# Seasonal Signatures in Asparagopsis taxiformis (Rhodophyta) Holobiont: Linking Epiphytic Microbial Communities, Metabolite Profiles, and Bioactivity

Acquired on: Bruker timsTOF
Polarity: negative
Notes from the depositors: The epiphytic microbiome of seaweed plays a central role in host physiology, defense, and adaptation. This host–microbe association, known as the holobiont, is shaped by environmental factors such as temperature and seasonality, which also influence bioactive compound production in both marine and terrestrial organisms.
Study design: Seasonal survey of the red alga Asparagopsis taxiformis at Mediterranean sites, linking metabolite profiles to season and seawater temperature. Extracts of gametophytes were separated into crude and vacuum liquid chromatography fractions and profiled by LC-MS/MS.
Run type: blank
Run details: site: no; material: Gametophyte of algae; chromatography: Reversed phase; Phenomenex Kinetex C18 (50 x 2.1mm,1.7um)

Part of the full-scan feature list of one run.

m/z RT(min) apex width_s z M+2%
373.2032 6.58 3.9e3 4 - -
313.1928 6.58 3.8e3 6 - -
355.2122 6.58 2.7e3 4 - -
525.2101 6.58 2.0e3 12 - -
236.9166 6.59 4.4e3 9 - -
337.2372 6.59 4.4e3 6 - -
533.4558 6.59 3.7e3 4 - -
411.2579 6.59 3.1e3 10 - -
355.1590 6.59 2.3e3 7 - -
238.9128 6.59 2.1e3 9 - -
471.2244 6.59 1.6e3 9 - -
172.9582 6.61 3.4e3 66 - -
295.2648 6.63 3.3e3 8 - -
487.2044 6.63 2.1e3 25 - -
527.2026 6.65 1.8e3 23 - -
156.9551 6.67 1.8e3 13 - -
180.9264 6.72 1.7e3 14 - -
246.8986 6.74 4.1e3 22 - -
535.2121 6.74 2.1e3 12 - -
261.0599 6.74 1.5e3 12 - -
281.2492 6.76 4.5e4 10 1 -
354.8607 6.78 1.7e3 8 - -
286.8912 6.80 3.8e3 23 - -
352.8634 6.83 4.6e3 36 - -
244.8753 6.83 1.6e3 42 - -
118.9519 6.85 4.3e3 26 - -
475.1794 6.85 1.9e3 7 - -
392.8579 6.88 2.8e3 34 - -
195.9062 6.88 1.8e3 58 - -
434.8546 6.90 3.4e3 54 - -
350.8709 6.93 6.5e3 49 - -
930.6910 6.93 2.4e3 27 - -
458.8281 6.93 2.2e3 64 - -
206.9503 6.96 1.6e4 50 - -
546.8257 6.96 4.7e3 32 - -
328.8878 6.96 2.0e3 25 - -
188.9396 6.98 3.8e4 56 - -
269.2490 6.98 4.3e3 11 - -
562.8005 6.98 2.6e3 36 - -
662.7698 6.98 1.9e3 32 - -
556.8006 6.98 1.7e3 44 - -
824.7257 7.00 5.8e3 29 - -
384.8770 7.00 3.8e3 37 - -
620.7855 7.00 2.9e3 25 - -
580.8133 7.00 2.1e3 36 - -
335.9001 7.00 1.6e3 30 - -
100.9858 7.01 1.7e4 53 - -
312.9148 7.01 1.3e4 43 - -
612.7979 7.01 1.1e4 31 - -
456.8351 7.01 5.4e3 38 - -
408.8561 7.01 4.8e3 33 - -
559.8165 7.01 3.4e3 28 - -
673.7673 7.01 2.4e3 28 - -
726.7493 7.01 2.0e3 21 - -
693.7644 7.01 1.9e3 24 - -
178.9633 7.01 1.7e3 46 - -
567.8028 7.01 1.7e3 27 - -
400.8687 7.03 4.3e4 35 1 -
416.8425 7.03 7.0e3 42 - -
632.7948 7.03 3.8e3 24 - -
628.7717 7.03 3.3e3 32 - -
522.8069 7.03 3.1e3 35 - -
685.7765 7.03 2.6e3 27 - -
840.6994 7.03 1.9e3 29 - -
734.7363 7.03 1.9e3 31 - -
771.7436 7.03 1.7e3 15 - -
376.8897 7.03 1.7e3 8 - -
576.8052 7.03 1.6e3 27 - -
228.9322 7.05 2.6e4 50 - -
367.8833 7.05 1.2e4 33 - -
310.8782 7.05 5.7e3 49 - -
482.8719 7.05 1.8e3 31 - -
145.9711 7.05 1.6e3 22 - -
334.8969 7.07 3.3e4 43 - -
440.8609 7.07 1.5e4 35 - -
718.7620 7.07 4.2e3 27 - -
310.9357 7.07 2.7e3 57 - -
629.7874 7.07 1.6e3 23 - -
144.9756 7.09 2.1e4 51 - -
347.8870 7.09 1.2e4 28 - -
376.9073 7.09 3.7e3 44 - -
640.7816 7.09 3.6e3 29 1 -
665.7800 7.09 3.3e3 24 - -
506.8330 7.10 1.0e4 35 - -
579.8123 7.10 4.4e3 24 - -
375.8707 7.10 3.9e3 35 - -
416.8998 7.10 3.1e3 34 - -
294.9045 7.12 2.5e4 46 - -
355.8740 7.12 3.2e3 31 - -
166.9576 7.12 2.8e3 54 - -
587.7998 7.12 2.5e3 22 - -
246.9429 7.12 2.4e3 50 - -
194.9062 7.14 8.9e3 106 - -
540.8195 7.14 2.0e3 41 - -
396.8623 7.14 1.9e3 37 - -
162.9603 7.15 4.7e3 54 - -
244.9064 7.15 4.2e3 51 - -
417.8609 7.15 4.0e3 36 - -
368.8844 7.15 2.2e3 43 - -
596.7854 7.15 1.8e3 35 - -
